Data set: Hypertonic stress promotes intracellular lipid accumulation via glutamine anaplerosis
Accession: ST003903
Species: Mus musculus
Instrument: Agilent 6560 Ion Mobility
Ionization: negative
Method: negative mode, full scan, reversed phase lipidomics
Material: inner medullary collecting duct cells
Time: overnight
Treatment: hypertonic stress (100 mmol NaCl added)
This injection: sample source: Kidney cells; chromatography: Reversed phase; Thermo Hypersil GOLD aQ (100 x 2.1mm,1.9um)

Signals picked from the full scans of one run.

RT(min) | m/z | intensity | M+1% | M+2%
16.79 | 759.0431 | 1.4e4 | - | -
16.79 | 240.9908 | 1.0e4 | - | -
16.79 | 929.8878 | 9.6e3 | - | -
16.79 | 1197.0802 | 8.0e3 | - | -
16.80 | 336.9985 | 1.6e4 | - | -
16.80 | 657.0364 | 1.5e4 | - | -
16.80 | 665.0361 | 1.5e4 | - | -
16.80 | 180.9907 | 1.3e4 | - | -
16.80 | 889.0550 | 1.2e4 | - | -
16.80 | 1343.9004 | 1.0e4 | - | -
16.80 | 1063.0681 | 9.9e3 | - | -
16.82 | 254.9924 | 1.5e4 | - | -
16.82 | 847.0518 | 1.3e4 | - | -
16.82 | 252.9906 | 1.1e4 | - | -
16.82 | 215.0924 | 8.3e3 | - | -
16.84 | 244.9861 | 1.9e4 | - | -
16.84 | 465.0180 | 1.9e4 | - | -
16.84 | 286.9991 | 1.8e4 | - | -
16.84 | 655.0357 | 1.5e4 | - | -
16.84 | 377.0095 | 1.5e4 | - | -
16.84 | 264.9910 | 1.4e4 | - | -
16.84 | 229.0075 | 9.3e3 | - | -
16.84 | 1165.0742 | 8.3e3 | - | -
16.85 | 447.0184 | 1.6e4 | - | -
16.85 | 1369.9153 | 1.2e4 | 78 | -
16.85 | 680.9595 | 8.3e3 | - | -
16.85 | 1203.0811 | 7.9e3 | - | -
16.87 | 357.0045 | 1.8e4 | - | -
16.87 | 565.0266 | 1.6e4 | - | -
16.87 | 835.0512 | 1.4e4 | - | -
16.87 | 845.8285 | 1.0e4 | - | -
16.87 | 1396.9328 | 9.9e3 | - | -
16.87 | 170.9876 | 8.4e3 | - | -
16.87 | 1151.0744 | 8.2e3 | - | -
16.87 | 1177.0760 | 8.2e3 | - | -
16.87 | 1219.0817 | 7.8e3 | - | -
16.89 | 443.0160 | 1.5e4 | - | -
16.89 | 771.0457 | 1.4e4 | - | -
16.89 | 633.6524 | 1.4e4 | - | -
16.89 | 867.0538 | 1.3e4 | - | -
16.89 | 1023.0667 | 1.0e4 | - | -
16.89 | 166.9940 | 9.5e3 | - | -
16.89 | 1113.0745 | 9.2e3 | - | -
16.89 | 898.6898 | 8.7e3 | - | -
16.89 | 1163.0756 | 8.6e3 | - | -
16.90 | 557.0278 | 1.4e4 | - | -
16.90 | 653.0362 | 1.4e4 | - | -
16.90 | 635.0340 | 1.3e4 | - | -
16.90 | 285.2066 | 1.1e4 | - | -
16.90 | 1191.0787 | 8.6e3 | - | -
16.90 | 833.6112 | 8.3e3 | - | -
16.92 | 269.0007 | 1.9e4 | - | -
16.92 | 519.0232 | 1.8e4 | - | -
16.92 | 481.0115 | 1.6e4 | - | -
16.92 | 627.0317 | 1.4e4 | - | -
16.92 | 667.0367 | 1.4e4 | - | -
16.92 | 805.0475 | 1.3e4 | - | -
16.94 | 204.9909 | 1.9e4 | - | -
16.94 | 242.9914 | 1.7e4 | - | -
16.94 | 389.0098 | 1.6e4 | - | -
16.94 | 659.0349 | 1.5e4 | - | -
16.94 | 535.0230 | 1.5e4 | - | -
16.94 | 294.9970 | 1.4e4 | - | -
16.94 | 849.0528 | 1.3e4 | - | -
16.94 | 917.0574 | 1.2e4 | - | -
16.94 | 644.9608 | 1.0e4 | - | -
16.94 | 1175.0758 | 8.8e3 | - | -
16.94 | 1173.0778 | 8.7e3 | - | -
16.94 | 1123.0727 | 8.6e3 | - | -
16.94 | 1205.0786 | 8.1e3 | - | -
16.95 | 280.9980 | 2.1e4 | - | -
16.95 | 274.9986 | 1.7e4 | - | -
16.95 | 531.0153 | 1.7e4 | - | -
16.95 | 501.0218 | 1.7e4 | - | -
16.95 | 633.0333 | 1.5e4 | - | -
16.95 | 733.0418 | 1.4e4 | - | -
16.95 | 841.0502 | 1.3e4 | - | -
16.95 | 1144.9272 | 1.2e4 | - | -
16.95 | 251.0017 | 1.2e4 | - | -
16.95 | 1107.0720 | 8.8e3 | - | -
16.97 | 299.0007 | 1.7e4 | - | -
16.97 | 573.0280 | 1.5e4 | - | -
16.97 | 337.0071 | 1.4e4 | - | -
16.97 | 879.0547 | 1.2e4 | - | -
16.97 | 899.0564 | 1.2e4 | - | -
16.97 | 1087.0704 | 9.9e3 | - | -
16.97 | 1395.9277 | 9.9e3 | - | -
16.97 | 1155.0760 | 8.5e3 | - | -
16.99 | 301.0043 | 1.8e4 | - | -
16.99 | 304.9972 | 1.6e4 | - | -
16.99 | 645.0285 | 1.5e4 | - | -
16.99 | 305.0204 | 1.3e4 | - | -
16.99 | 222.9992 | 1.1e4 | - | -
16.99 | 185.0277 | 1.0e4 | - | -
17.00 | 1421.9460 | 2.5e4 | 86 | -
17.00 | 194.9895 | 2.2e4 | - | -
17.00 | 1447.9614 | 2.1e4 | 90 | -
17.00 | 539.0253 | 1.3e4 | - | -
17.00 | 917.8886 | 1.2e4 | 70 | -
17.00 | 233.0037 | 1.0e4 | - | -
17.00 | 1153.0759 | 7.9e3 | - | -
17.02 | 441.0117 | 1.7e4 | - | -
17.02 | 533.0240 | 1.5e4 | - | -
17.02 | 949.0603 | 1.2e4 | - | -
17.02 | 369.0336 | 1.1e4 | - | -
17.02 | 219.0036 | 1.1e4 | - | -
17.02 | 212.9975 | 1.1e4 | - | -
17.02 | 977.0626 | 1.1e4 | - | -
17.02 | 201.1127 | 8.0e3 | - | -
17.02 | 373.1864 | 7.9e3 | - | -
17.04 | 391.0061 | 2.0e4 | - | -
17.04 | 245.0022 | 1.6e4 | - | -
17.04 | 231.0036 | 1.5e4 | - | -
17.04 | 263.0028 | 1.4e4 | - | -
17.04 | 639.0352 | 1.4e4 | - | -
17.04 | 228.9909 | 1.2e4 | - | -
17.04 | 923.0579 | 1.2e4 | - | -
17.04 | 232.9850 | 9.0e3 | - | -
17.05 | 966.7889 | 2.3e4 | 65 | -
17.05 | 513.0218 | 1.5e4 | - | -
17.05 | 761.0439 | 1.4e4 | - | -
17.05 | 329.0053 | 1.4e4 | - | -
17.05 | 877.0543 | 1.2e4 | - | -
17.05 | 1133.0734 | 9.0e3 | - | -
17.07 | 593.0307 | 1.5e4 | - | -
17.07 | 625.0331 | 1.5e4 | - | -
17.07 | 803.0482 | 1.4e4 | - | -
17.07 | 895.0551 | 1.3e4 | - | -
17.07 | 266.9984 | 1.3e4 | - | -
17.07 | 1159.0780 | 9.3e3 | - | -
17.07 | 1167.0764 | 7.9e3 | - | -
17.07 | 1233.0841 | 7.7e3 | - | -
17.09 | 483.0185 | 1.9e4 | - | -
17.09 | 683.0374 | 1.5e4 | - | -
17.09 | 694.9587 | 1.3e4 | - | -
17.09 | 272.9964 | 1.2e4 | - | -
17.09 | 271.0048 | 1.0e4 | - | -
17.10 | 413.0123 | 1.8e4 | - | -
17.10 | 613.0295 | 1.7e4 | - | -
17.10 | 583.0291 | 1.6e4 | - | -
17.10 | 445.0135 | 1.6e4 | - | -
17.10 | 942.7127 | 1.5e4 | 65 | -
17.10 | 1141.0777 | 9.0e3 | - | -
17.12 | 1094.9306 | 1.4e4 | - | -
17.12 | 731.0406 | 1.3e4 | - | -
17.12 | 273.0154 | 1.3e4 | - | -
17.12 | 921.0579 | 1.2e4 | - | -
17.12 | 279.0021 | 1.2e4 | - | -
17.12 | 234.9998 | 1.0e4 | - | -
17.12 | 199.0003 | 8.1e3 | - | -
17.14 | 575.0290 | 1.5e4 | - | -
17.14 | 186.9995 | 1.1e4 | - | -
17.15 | 495.0169 | 1.6e4 | - | -
17.15 | 238.9947 | 9.1e3 | - | -
17.15 | 1199.0842 | 8.2e3 | - | -
17.17 | 369.0029 | 1.8e4 | - | -
17.17 | 687.0382 | 1.5e4 | - | -
17.17 | 968.8022 | 1.5e4 | 53 | -
17.17 | 703.0406 | 1.4e4 | - | -
17.17 | 282.9984 | 1.3e4 | - | -
17.17 | 909.0574 | 1.2e4 | - | -
17.17 | 283.0176 | 9.5e3 | - | -
17.17 | 240.9906 | 9.2e3 | - | -
17.19 | 1010.8144 | 1.9e4 | 71 | -
17.19 | 479.0211 | 1.5e4 | - | -
17.19 | 787.0465 | 1.4e4 | - | -
17.19 | 767.0460 | 1.3e4 | - | -
17.19 | 292.9983 | 1.3e4 | - | -
17.19 | 763.0444 | 1.3e4 | - | -
17.19 | 915.0572 | 1.2e4 | - | -
17.19 | 1161.0726 | 8.6e3 | - | -
17.19 | 207.0016 | 8.6e3 | - | -
17.19 | 185.0815 | 8.3e3 | - | -
17.20 | 619.0307 | 1.5e4 | - | -
17.20 | 303.0036 | 1.4e4 | - | -
17.20 | 873.0531 | 1.3e4 | - | -
17.20 | 270.9979 | 1.0e4 | - | -
17.20 | 1400.9587 | 1.0e4 | - | -
17.22 | 900.7050 | 2.5e4 | 57 | -
17.22 | 719.0411 | 1.4e4 | - | -
17.22 | 799.0487 | 1.3e4 | - | -
17.22 | 214.9960 | 1.0e4 | - | -
17.24 | 375.0059 | 1.5e4 | - | -
17.24 | 242.9915 | 1.5e4 | - | -
17.24 | 885.0548 | 1.3e4 | - | -
17.24 | 1346.9209 | 1.2e4 | - | -
17.24 | 913.0581 | 1.1e4 | - | -
17.24 | 1111.0739 | 9.5e3 | - | -
17.25 | 887.7208 | 1.5e4 | 61 | -
17.25 | 439.0141 | 1.5e4 | - | -
17.25 | 279.0011 | 1.1e4 | - | -
17.25 | 265.0090 | 1.1e4 | - | -
17.25 | 975.0617 | 1.1e4 | - | -
17.25 | 251.0099 | 1.1e4 | - | -
17.25 | 1037.0672 | 1.0e4 | - | -
17.27 | 381.0002 | 1.8e4 | - | -
17.27 | 369.0058 | 1.7e4 | - | -
17.27 | 254.9874 | 1.7e4 | - | -
17.27 | 873.8627 | 1.6e4 | 64 | -
17.27 | 794.9512 | 1.6e4 | - | -
17.27 | 747.0431 | 1.4e4 | - | -
17.27 | 571.0283 | 1.4e4 | - | -
17.27 | 315.0062 | 1.3e4 | - | -
17.27 | 955.0603 | 1.1e4 | - | -
17.27 | 255.0034 | 1.1e4 | - | -
17.27 | 918.7067 | 9.9e3 | - | -
17.27 | 1145.0744 | 9.1e3 | - | -
17.27 | 1137.0730 | 8.3e3 | - | -
17.27 | 1151.0767 | 8.3e3 | - | -
17.29 | 595.0272 | 1.5e4 | - | -
17.29 | 1345.9152 | 1.5e4 | - | -
17.29 | 297.0016 | 1.4e4 | - | -
17.29 | 337.0088 | 1.4e4 | - | -
17.29 | 273.0079 | 1.3e4 | - | -
17.29 | 233.0037 | 1.1e4 | - | -
17.29 | 1011.0654 | 1.0e4 | - | -
17.29 | 1394.9125 | 1.0e4 | - | -
17.29 | 232.9853 | 9.2e3 | - | -
17.29 | 680.9598 | 8.5e3 | - | -
17.29 | 1165.0746 | 7.8e3 | - | -
17.30 | 744.9548 | 1.5e4 | - | -
17.30 | 481.0095 | 1.5e4 | - | -
17.30 | 603.0309 | 1.4e4 | - | -
17.30 | 713.0396 | 1.3e4 | - | -
17.30 | 959.0607 | 1.1e4 | - | -
17.30 | 994.9362 | 1.0e4 | - | -
17.30 | 1109.0733 | 9.0e3 | - | -
17.30 | 211.0007 | 8.5e3 | - | -
17.32 | 725.0408 | 1.5e4 | - | -
17.32 | 901.0555 | 1.2e4 | - | -
17.32 | 369.0343 | 1.0e4 | - | -
17.32 | 357.1902 | 8.4e3 | - | -
17.34 | 661.6857 | 1.6e4 | - | -
17.34 | 299.1493 | 8.6e3 | - | -
17.37 | 1025.8224 | 1.1e4 | - | -
17.37 | 215.0922 | 9.7e3 | - | -
17.37 | 597.5285 | 8.3e3 | - | -
17.38 | 273.1342 | 1.5e4 | - | -
17.38 | 243.1599 | 1.1e4 | - | -
17.38 | 1475.9933 | 1.0e4 | 86 | -
17.40 | 294.9981 | 1.4e4 | - | -
17.40 | 257.1387 | 8.9e3 | - | -
17.40 | 369.1932 | 8.8e3 | - | -
17.42 | 645.0234 | 1.2e4 | - | -
17.43 | 1449.9764 | 2.2e4 | 87 | -
17.43 | 313.2381 | 1.1e4 | - | -
17.43 | 327.2531 | 9.1e3 | - | -
17.47 | 675.6987 | 1.3e4 | - | -
17.47 | 1385.9471 | 1.0e4 | 77 | -
17.47 | 243.1233 | 8.6e3 | - | -
17.48 | 329.1605 | 1.1e4 | - | -
17.50 | 481.0076 | 1.5e4 | - | -
17.50 | 234.9998 | 9.2e3 | - | -
17.52 | 505.0185 | 1.8e4 | - | -
17.52 | 244.9912 | 1.8e4 | - | -
17.52 | 345.0065 | 1.6e4 | - | -
17.52 | 304.9976 | 1.5e4 | - | -
17.52 | 833.0506 | 1.3e4 | - | -
17.52 | 1149.0755 | 9.5e3 | - | -
17.52 | 201.1129 | 8.3e3 | - | -
17.53 | 848.6737 | 1.9e4 | - | -
17.53 | 431.0102 | 1.7e4 | - | -
17.53 | 581.0252 | 1.5e4 | - | -
17.53 | 887.0546 | 1.2e4 | - | -
17.53 | 1131.0731 | 9.6e3 | - | -
17.53 | 205.0061 | 9.0e3 | - | -
17.53 | 229.0077 | 7.8e3 | - | -
17.55 | 330.9962 | 2.1e4 | - | -
17.55 | 244.9861 | 1.7e4 | - | -
17.55 | 371.0099 | 1.6e4 | - | -
17.55 | 737.0426 | 1.4e4 | - | -
17.55 | 245.0025 | 1.3e4 | - | -
17.55 | 925.0585 | 1.2e4 | - | -
17.55 | 273.0089 | 1.2e4 | - | -
17.55 | 292.9955 | 1.1e4 | - | -
17.55 | 644.9623 | 1.1e4 | - | -
17.55 | 630.9639 | 1.0e4 | - | -
17.55 | 233.0041 | 1.0e4 | - | -
17.55 | 1147.0746 | 9.3e3 | - | -
17.55 | 214.9969 | 9.0e3 | - | -
17.55 | 210.9996 | 8.5e3 | - | -
17.57 | 313.0058 | 1.7e4 | - | -
17.57 | 427.0153 | 1.6e4 | - | -
17.57 | 817.0500 | 1.3e4 | - | -
17.57 | 967.0607 | 1.1e4 | - | -
17.57 | 243.0043 | 1.0e4 | - | -
17.57 | 1121.0731 | 9.3e3 | - | -
17.57 | 207.0013 | 9.2e3 | - | -
17.57 | 1344.9141 | 7.8e3 | - | -
17.58 | 844.9468 | 2.0e4 | - | -
17.58 | 517.0207 | 1.5e4 | - | -
17.58 | 769.0453 | 1.4e4 | - | -
17.58 | 957.0598 | 1.2e4 | - | -
17.58 | 931.0581 | 1.2e4 | - | -
17.58 | 255.0035 | 1.1e4 | - | -
17.58 | 995.0630 | 1.1e4 | - | -
17.58 | 261.0014 | 1.1e4 | - | -
17.58 | 271.0048 | 9.9e3 | - | -
17.58 | 1051.0679 | 9.5e3 | - | -
17.60 | 1294.9164 | 1.3e4 | - | -
17.60 | 831.0506 | 1.3e4 | - | -
17.60 | 891.0551 | 1.2e4 | - | -
17.60 | 311.0042 | 1.1e4 | - | -
17.60 | 1035.0663 | 1.0e4 | - | -
17.60 | 1125.0751 | 9.0e3 | - | -
17.62 | 894.9433 | 2.4e4 | - | -
17.62 | 807.0479 | 1.4e4 | - | -
17.62 | 507.0221 | 1.4e4 | - | -
17.62 | 296.9964 | 1.3e4 | - | -
17.62 | 845.0506 | 1.3e4 | - | -
17.62 | 943.0595 | 1.2e4 | - | -
17.62 | 263.0023 | 1.2e4 | - | -
17.62 | 305.0200 | 1.1e4 | - | -
17.62 | 849.6783 | 1.0e4 | - | -
17.62 | 1077.0686 | 9.9e3 | - | -
17.62 | 1099.0728 | 9.6e3 | - | -
17.62 | 712.4870 | 9.4e3 | - | -
17.62 | 1119.0726 | 9.4e3 | - | -
17.62 | 297.0162 | 9.4e3 | - | -
17.62 | 1105.0712 | 9.3e3 | - | -
17.62 | 1165.0781 | 8.7e3 | - | -
17.62 | 1137.0750 | 8.1e3 | - | -
17.63 | 1421.9447 | 2.0e4 | 85 | -
17.63 | 379.0093 | 1.6e4 | - | -
17.63 | 605.0306 | 1.5e4 | - | -
17.63 | 377.0096 | 1.4e4 | - | -
17.63 | 699.4797 | 1.4e4 | 87 | -
17.63 | 1447.9609 | 1.4e4 | 94 | -
17.63 | 713.0378 | 1.4e4 | - | -
17.63 | 751.0435 | 1.4e4 | - | -
17.63 | 893.0558 | 1.2e4 | - | -
17.63 | 951.0597 | 1.2e4 | - | -
17.63 | 219.0035 | 1.0e4 | - | -
17.63 | 232.9851 | 9.6e3 | - | -
17.63 | 1175.0798 | 9.3e3 | - | -
17.63 | 1173.0806 | 8.7e3 | - | -
17.63 | 1191.0805 | 8.4e3 | - | -
17.63 | 373.1861 | 8.0e3 | - | -
17.65 | 611.0311 | 1.6e4 | - | -
17.65 | 945.0593 | 1.2e4 | - | -
17.65 | 994.9367 | 1.1e4 | - | -
17.67 | 795.0459 | 1.3e4 | - | -
17.67 | 1189.0833 | 8.3e3 | - | -
17.67 | 1207.0836 | 7.8e3 | - | -
17.68 | 701.0393 | 1.4e4 | - | -
17.68 | 965.0615 | 1.1e4 | - | -
17.70 | 254.9945 | 1.4e4 | - | -
17.70 | 1091.0697 | 9.4e3 | - | -
17.72 | 649.0338 | 1.4e4 | - | -
17.72 | 621.0335 | 1.4e4 | - | -
17.72 | 793.0470 | 1.3e4 | - | -
17.72 | 1039.0676 | 1.0e4 | - | -
17.72 | 1117.0726 | 1.0e4 | - | -
17.72 | 185.0818 | 8.1e3 | - | -
17.73 | 735.0436 | 1.4e4 | - | -
17.73 | 663.0343 | 1.4e4 | - | -
17.73 | 264.9963 | 1.3e4 | - | -
17.73 | 241.0054 | 1.2e4 | - | -
17.73 | 1085.0720 | 9.6e3 | - | -
17.73 | 1153.0777 | 8.4e3 | - | -
17.73 | 459.2281 | 8.0e3 | - | -
17.73 | 178.9947 | 7.7e3 | - | -
17.75 | 481.0098 | 1.6e4 | - | -
17.75 | 727.0390 | 1.4e4 | - | -
17.75 | 755.0437 | 1.4e4 | - | -
17.75 | 745.0409 | 1.3e4 | - | -
17.75 | 875.0541 | 1.2e4 | - | -
17.75 | 903.0562 | 1.2e4 | - | -
17.75 | 212.9979 | 1.0e4 | - | -
17.75 | 1061.0666 | 1.0e4 | - | -
17.75 | 1135.0748 | 9.9e3 | - | -
17.77 | 383.0118 | 1.9e4 | - | -
17.77 | 244.9929 | 1.6e4 | - | -
17.77 | 645.0316 | 1.5e4 | - | -
17.77 | 717.0418 | 1.4e4 | - | -
17.77 | 765.0448 | 1.4e4 | - | -
17.77 | 263.0016 | 1.3e4 | - | -
17.77 | 251.0021 | 1.3e4 | - | -
17.77 | 953.0606 | 1.1e4 | - | -
17.77 | 266.9879 | 1.1e4 | - | -
17.77 | 267.0064 | 1.0e4 | - | -
17.77 | 252.9909 | 1.0e4 | - | -
17.77 | 1073.0683 | 1.0e4 | - | -
17.77 | 1155.0791 | 9.0e3 | - | -
17.78 | 407.0103 | 1.5e4 | - | -
17.78 | 233.0039 | 9.3e3 | - | -
17.78 | 162.9827 | 8.8e3 | - | -
17.78 | 1167.0800 | 8.1e3 | - | -
17.78 | 1183.0801 | 7.8e3 | - | -
17.80 | 637.0334 | 1.4e4 | - | -
17.80 | 245.0021 | 1.3e4 | - | -
17.80 | 905.0559 | 1.2e4 | - | -
17.80 | 941.0602 | 1.1e4 | - | -
17.80 | 260.9984 | 1.0e4 | - | -
17.80 | 1025.0667 | 1.0e4 | - | -
17.80 | 265.0084 | 1.0e4 | - | -
17.80 | 1157.0792 | 8.8e3 | - | -
17.80 | 219.0039 | 8.5e3 | - | -
17.80 | 1177.0779 | 8.0e3 | - | -
17.82 | 305.0058 | 1.3e4 | - | -
